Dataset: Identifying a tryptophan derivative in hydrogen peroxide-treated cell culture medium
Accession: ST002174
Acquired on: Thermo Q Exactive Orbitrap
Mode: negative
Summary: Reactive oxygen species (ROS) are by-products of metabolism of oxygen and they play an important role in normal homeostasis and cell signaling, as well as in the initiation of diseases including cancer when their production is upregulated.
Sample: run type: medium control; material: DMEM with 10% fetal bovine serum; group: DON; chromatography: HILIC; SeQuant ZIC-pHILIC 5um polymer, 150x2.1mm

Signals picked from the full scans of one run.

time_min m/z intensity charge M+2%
3.18 211.1447 4.2e5 1 -
3.18 245.9357 2.7e5 - -
3.21 242.1759 1.3e6 1 -
3.24 106.0601 2.9e5 - -
3.26 129.0910 1.2e6 1 -
3.28 187.0064 9.4e5 1 4
3.32 243.1712 2.7e5 - -
3.34 199.0757 1.8e7 1 1
3.34 164.9772 2.9e6 1 4
3.34 93.0335 1.9e6 1 -
3.34 194.9880 9.4e5 - -
3.34 227.0710 4.0e5 1 -
3.34 171.1018 3.7e5 - -
3.34 106.0595 3.6e5 - -
3.34 145.0860 3.2e5 - -
3.37 193.0992 1.3e6 - -
3.37 207.0116 4.7e5 - -
3.37 157.0861 3.0e5 - -
3.37 185.0270 2.6e5 - -
3.40 129.0546 1.9e7 1 -
3.40 115.0753 2.8e6 1 -
3.40 135.0748 1.3e6 - -
3.40 112.9627 6.3e5 - -
3.40 182.0451 4.6e5 - -
3.40 237.1341 4.1e5 - -
3.46 113.0060 1.7e6 - -
3.51 112.9185 3.6e5 - -
3.53 174.9852 2.3e6 1 -
3.53 146.0237 7.5e5 1 -
3.53 113.0499 2.9e5 - -
3.55 112.9842 2.4e8 1 -
3.55 68.9946 2.0e7 1 -
3.55 131.0352 2.8e6 1 8
3.55 122.0348 1.3e6 1 -
3.55 90.0087 7.7e5 - -
3.55 106.0199 4.4e5 - -
3.55 160.0507 3.5e5 - -
3.55 148.0618 3.3e5 - -
3.55 185.0827 3.3e5 - -
3.55 135.0666 3.1e5 - -
3.55 214.0730 2.8e5 - -
3.58 113.0059 2.6e6 1 -
3.58 226.9781 8.3e5 1 -
3.61 112.9632 1.3e6 - -
3.61 213.9633 4.9e5 - -
3.61 69.0049 2.8e5 - -
3.63 113.0064 2.1e6 - -
3.65 135.0441 3.4e5 1 -
3.69 134.0059 6.4e5 - -
3.75 121.0284 3.7e6 - -
3.75 166.0534 9.7e5 - -
3.78 150.0009 6.6e6 1 4
3.78 131.0703 2.6e5 - -
3.82 148.9999 6.1e5 - -
3.88 91.0210 7.5e6 - -
3.90 92.0206 3.4e5 - -
3.90 74.9896 2.8e5 - -
3.92 165.9781 7.2e6 1 8
4.01 172.9906 2.9e5 - -
4.08 115.0390 7.6e5 1 -
4.10 164.0200 3.0e5 - -
4.12 68.9946 2.5e5 - -
4.23 101.0597 9.3e5 1 -
4.25 105.9349 3.8e5 - -
4.28 123.9010 6.4e5 - -
4.28 203.8683 3.4e5 - -
4.28 212.8342 2.9e5 - -
4.28 106.0199 2.9e5 - -
4.28 132.8668 2.8e5 - -
4.28 195.9683 2.7e5 1 41
4.28 205.8666 2.7e5 - -
4.31 114.9352 2.7e6 1 42
4.33 82.0287 3.7e5 - -
4.33 106.0595 3.1e5 - -
4.39 106.0201 2.8e5 - -
4.44 121.0284 6.5e5 1 -
4.48 82.0287 3.2e5 - -
4.52 82.0399 1.4e6 - -
4.63 121.0396 1.6e6 1 -
4.63 106.0596 3.2e5 - -
4.69 91.0210 2.3e6 - -
4.69 122.0349 7.5e5 - -
4.69 95.0240 6.0e5 - -
4.69 82.0287 3.9e5 - -
4.69 106.0205 2.9e5 - -
4.71 107.0431 1.5e6 1 -
4.71 106.0599 2.8e5 - -
4.73 165.0773 8.0e5 1 -
5.13 87.0440 1.1e6 - -
5.33 133.9907 8.7e5 1 -
5.47 154.0137 2.5e5 - -
5.59 166.0170 8.4e6 1 4
5.59 339.9834 3.5e5 - -
5.63 147.0667 4.5e5 - -
5.72 115.0390 4.3e5 - -
5.86 134.0461 8.4e5 1 -
5.97 132.0114 1.1e6 - -
5.97 131.0352 5.8e5 - -
6.01 87.0077 5.5e5 1 -
6.06 136.0185 5.5e5 - -
6.10 259.1199 6.1e5 1 -
6.10 219.1063 3.0e5 - -
6.16 218.1029 3.5e6 - -
6.16 152.0456 1.7e6 - -
6.19 73.0283 3.3e6 1 -
6.19 108.0556 6.1e5 1 -
6.23 131.0352 8.1e5 - -
6.23 110.9746 6.6e5 - -
6.29 124.0063 1.1e6 1 -
6.40 110.9569 2.9e5 - -
6.44 172.9571 1.1e6 - -
6.44 326.1247 5.0e5 1 -
6.54 93.0003 4.6e5 - -
6.61 84.9501 2.9e5 - -
6.63 164.0344 1.2e6 1 -
6.63 82.9530 8.1e5 - -
6.67 327.0239 3.5e5 1 30
6.69 111.0189 1.2e6 1 -
6.69 243.0620 7.4e5 1 -
6.69 112.0159 2.8e5 - -
6.71 164.0345 2.6e6 1 -
6.80 164.0345 3.2e6 - -
6.80 292.1403 1.5e6 1 -
6.80 306.0580 7.6e5 1 2
6.80 299.1574 2.6e5 - -
6.82 164.0707 1.5e7 1 -
6.82 174.0980 6.3e6 - -
6.82 120.0444 5.9e5 1 -
6.82 91.0290 5.5e5 - -
6.82 133.0509 4.3e5 - -
6.82 173.0947 4.1e5 - -
6.82 147.0442 3.3e5 1 -
6.82 157.0511 2.5e5 - -
6.89 164.0345 3.1e6 1 1
7.06 131.0352 3.0e5 - -
7.10 89.0232 1.7e7 1 1
7.10 172.9571 1.7e6 - -
7.10 154.9464 2.8e5 - -
7.22 219.0771 2.6e5 1 -
7.35 130.0861 2.2e7 1 -
7.35 131.0353 3.1e5 - -
7.37 137.1034 5.7e6 1 -
7.37 131.0833 8.3e5 1 -
7.37 302.9976 5.9e5 1 6
7.39 128.0343 3.2e6 - -
7.39 151.0133 4.7e5 - -
7.39 134.0480 4.5e5 - -
7.42 129.0312 2.4e7 1 -
7.48 214.0094 3.0e5 1 -
7.57 267.0735 4.5e5 1 -
7.69 146.9649 4.4e6 - -
7.69 209.9484 1.2e6 1 12
7.71 225.9262 2.8e5 - -
7.75 137.1034 4.5e6 1 -
7.75 131.0895 1.1e6 1 -
7.75 131.0833 8.7e5 1 -
7.82 341.1203 2.8e5 1 -
7.89 235.9533 8.8e5 - -
7.89 313.9311 2.7e5 1 9
7.99 144.0292 5.6e5 1 -
7.99 278.1245 5.5e5 - -
7.99 126.0186 2.8e5 1 -
8.01 154.0566 4.1e6 - -
8.01 148.0428 2.8e6 1 4
8.04 146.0449 9.3e5 1 -
8.04 137.0346 2.9e5 1 -
8.06 203.0820 2.9e6 1 1
8.06 328.0230 3.4e5 1 8
8.17 132.0556 6.8e5 1 3
8.17 145.0510 5.4e5 - -
8.17 163.0616 4.4e5 1 -
8.17 131.0352 4.3e5 1 10
8.17 92.0243 3.3e5 - -
8.17 133.0509 3.2e5 1 15
8.17 148.0506 2.9e5 1 -
8.17 121.0509 2.8e5 1 -
8.17 122.0349 2.7e5 1 -
8.17 136.0506 2.6e5 1 -
8.19 171.0655 5.3e5 - -
8.30 126.9039 1.6e6 - -
8.39 154.9464 5.0e5 - -
8.42 173.9567 2.6e5 1 4
8.44 100.9845 4.9e5 - -
8.53 131.0353 4.9e5 - -
8.67 145.0510 6.4e5 - -
8.73 131.0352 5.6e5 1 -
8.73 143.0452 5.0e5 1 4
8.73 159.0667 2.6e5 - -
8.75 233.0776 8.1e5 1 -
8.75 296.0735 5.5e5 1 -
8.86 116.0705 1.4e7 1 -
8.86 122.0844 3.1e6 - -
9.12 120.0688 2.3e6 - -
9.12 114.0550 1.5e6 1 2
9.12 115.0520 7.7e5 1 -
9.23 82.0399 2.6e5 - -
9.30 106.0399 7.7e6 1 1
9.30 107.0352 3.0e6 1 29
9.30 132.0556 8.1e5 1 3
9.30 131.0352 5.8e5 1 -
